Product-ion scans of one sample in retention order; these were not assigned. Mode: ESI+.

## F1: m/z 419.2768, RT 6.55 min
s, over 50%:
419.273
m, 10 to 50%:
389.008,417.237
w, up to 10%:
137.129,140.952,185.082,211.020,247.089,251.045,273.993,282.180,305.950,315.738,321.811,377.230

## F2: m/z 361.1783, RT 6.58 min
s, over 50%:
361.176
m, 10 to 50%:
327.269
w, up to 10%:
89.062,99.114,187.024,211.212,243.026,247.187,254.207,266.832,288.033,300.857,357.776,359.233

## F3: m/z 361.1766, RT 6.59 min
s, over 50%:
361.179
w, up to 10%:
133.017,165.097,191.076,194.987,222.874,223.174,236.063,244.890,254.969,259.160,265.253,272.996,303.233,338.930,341.251,342.967,359.260,359.335

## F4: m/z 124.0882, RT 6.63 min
s, over 50%:
124.087
w, up to 10%:
83.065

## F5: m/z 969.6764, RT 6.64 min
s, over 50%:
969.677
w, up to 10%:
124.975,197.010,247.207,325.237,361.925,365.036,378.027,389.237,393.207,431.005,484.302,549.741,723.134,806.091,864.615,865.013,910.446,913.125,928.253,931.968,965.532,965.741,966.662,967.195

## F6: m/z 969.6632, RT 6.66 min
s, over 50%:
969.668
w, up to 10%:
117.070,153.055,203.144,239.079,241.200,282.185,318.853,344.920,355.062,369.269,378.004,481.305,511.235,520.269,584.283,585.519,589.090,621.422,672.026,677.377,748.969,818.770,823.021,953.058,965.526,965.705,966.530

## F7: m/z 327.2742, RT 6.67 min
s, over 50%:
327.274
m, 10 to 50%:
77.006,310.312
w, up to 10%:
79.002,115.056,121.102,133.048,135.109,149.137,153.088,240.229,269.295,277.929,282.280,309.261,311.161

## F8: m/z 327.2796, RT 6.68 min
s, over 50%:
310.308
m, 10 to 50%:
77.005,96.015,114.090,119.054,133.088,139.148,162.020,167.923,169.104,183.118,184.174,209.114,243.096,284.213,285.295,292.244,293.208,309.253,325.052

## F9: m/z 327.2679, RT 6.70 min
s, over 50%:
77.006
m, 10 to 50%:
81.072,95.016,109.034,141.112,177.116,211.041,229.086,247.264,303.282,308.342,310.308,311.169,325.304

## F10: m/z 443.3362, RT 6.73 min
s, over 50%:
443.334
m, 10 to 50%:
187.109
w, up to 10%:
125.029,159.134,195.125,201.031,240.089,265.070,313.217,379.981,396.239,413.297,431.150,441.308

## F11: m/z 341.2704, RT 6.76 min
s, over 50%:
341.266
m, 10 to 50%:
186.002,269.143
w, up to 10%:
127.149,136.927,193.093,213.145,224.011,235.994,259.969,282.093,305.284,323.194,323.238,327.198,337.690,339.259

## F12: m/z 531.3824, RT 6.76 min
s, over 50%:
531.386
m, 10 to 50%:
335.257
w, up to 10%:
157.123,231.221,299.271,336.101,389.309,403.217,430.279,445.954,492.089,529.233,529.362

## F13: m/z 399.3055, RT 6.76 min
s, over 50%:
399.307
m, 10 to 50%:
159.003,314.170
w, up to 10%:
164.933,169.033,232.913,328.242,339.156,341.153,357.149,379.319,382.403

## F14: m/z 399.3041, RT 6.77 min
s, over 50%:
399.306
m, 10 to 50%:
133.968
w, up to 10%:
101.074,124.076,147.994,151.984,169.945,236.952,259.068,262.124,270.914,271.154,273.099,276.151,288.938,295.120,321.178,328.852,356.990,397.211,397.235

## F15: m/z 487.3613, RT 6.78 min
s, over 50%:
487.360
m, 10 to 50%:
367.269,485.347
w, up to 10%:
120.081,137.131,205.109,268.072,319.109,341.191,369.277,385.201,457.799,473.202,485.478

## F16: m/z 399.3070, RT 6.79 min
s, over 50%:
399.312
m, 10 to 50%:
397.322
w, up to 10%:
113.963,172.858,208.110,247.934,280.858,289.012,293.755,356.117,359.230,361.033,372.150

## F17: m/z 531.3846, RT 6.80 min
s, over 50%:
531.385
w, up to 10%:
80.950,151.079,199.019,241.097,242.269,319.102,329.199,333.323,334.878,438.302,471.281,493.044,497.301,517.523,528.375,529.270

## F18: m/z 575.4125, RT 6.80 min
s, over 50%:
575.418
m, 10 to 50%:
261.182
w, up to 10%:
151.093,196.863,205.075,242.295,283.273,302.857,305.251,353.294,471.712,487.777,510.835,531.898,555.440,565.507,569.453,573.058,573.458,573.691

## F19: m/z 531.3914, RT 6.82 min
s, over 50%:
531.384
w, up to 10%:
80.946,93.949,225.236,269.156,336.928,347.151,370.731,376.262,486.278,500.464,507.786,508.373,529.400

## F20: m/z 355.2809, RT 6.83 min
s, over 50%:
355.284
m, 10 to 50%:
331.300,332.301,349.315
w, up to 10%:
75.026,79.020,90.047,95.018,103.059,112.118,113.081,131.087,132.093,135.120,148.088,185.080,203.185,218.159,230.153,293.118,305.887,313.252,313.298,325.092,336.100,336.282,336.988,353.277

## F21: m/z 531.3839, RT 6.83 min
s, over 50%:
531.389
w, up to 10%:
162.079,171.115,197.062,229.145,242.293,246.999,251.186,276.888,325.012,461.070,497.317,511.418,513.221,516.445

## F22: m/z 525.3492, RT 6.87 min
s, over 50%:
525.353
m, 10 to 50%:
509.409
w, up to 10%:
115.960,133.084,140.905,175.139,177.112,209.948,267.177,277.215,385.122,389.247,399.246,507.001,508.490,509.332,521.748,523.339

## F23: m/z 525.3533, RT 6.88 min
s, over 50%:
525.350
m, 10 to 50%:
518.783
w, up to 10%:
99.114,117.087,117.095,133.079,145.049,186.123,233.020,243.284,282.275,291.227,327.112,339.234,341.246,474.177,476.184,478.815,484.981,509.395,510.367,510.409,523.215,523.366,523.405

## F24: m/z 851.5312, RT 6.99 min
s, over 50%:
851.536
m, 10 to 50%:
636.906,747.506,805.549,806.544
w, up to 10%:
87.044,88.046,164.937,198.082,204.128,211.043,225.110,300.150,300.923,359.223,373.855,390.974,427.277,480.317,551.165,583.891,702.893,738.927,773.008,788.435,796.476,834.543,847.571

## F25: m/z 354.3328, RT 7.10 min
s, over 50%:
331.303
m, 10 to 50%:
95.015,313.285,332.312
w, up to 10%:
75.025,77.003,89.061,97.101,103.057,109.100,111.050,117.071,121.065,130.055,131.084,133.084,163.116,195.123,221.207,230.140,251.283,263.248,264.270,289.255,297.096,314.288,333.306,349.315

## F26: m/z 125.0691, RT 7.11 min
s, over 50%:
80.050,83.060,84.044,84.934

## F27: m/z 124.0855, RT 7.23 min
s, over 50%:
124.087
w, up to 10%:
107.060,108.069

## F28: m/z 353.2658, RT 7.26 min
s, over 50%:
331.302,353.270
m, 10 to 50%:
89.045,97.046,111.119,117.072,131.088,147.084,231.142,293.278,311.282,332.299,349.311,351.216
w, up to 10%:
77.003,113.074,115.076,135.082,135.113,149.098,171.000,207.968,294.124,295.283,330.161,331.270,331.943,335.286

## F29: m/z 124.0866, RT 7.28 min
s, over 50%:
124.087
m, 10 to 50%:
123.094
w, up to 10%:
123.064,124.042

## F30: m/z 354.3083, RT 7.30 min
s, over 50%:
331.305
m, 10 to 50%:
79.019,131.088,147.084,313.290,332.297
w, up to 10%:
75.027,77.004,85.047,89.038,95.018,111.063,113.077,121.068,130.061,145.109,155.100,155.126,168.871,175.131,208.111,245.779,246.234,310.316,313.257,314.786,334.674,349.308

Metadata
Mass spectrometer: maXis
Study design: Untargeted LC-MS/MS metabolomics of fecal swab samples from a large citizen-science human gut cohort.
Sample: run type: blank
Data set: AmericanGut3K dataset
Accession: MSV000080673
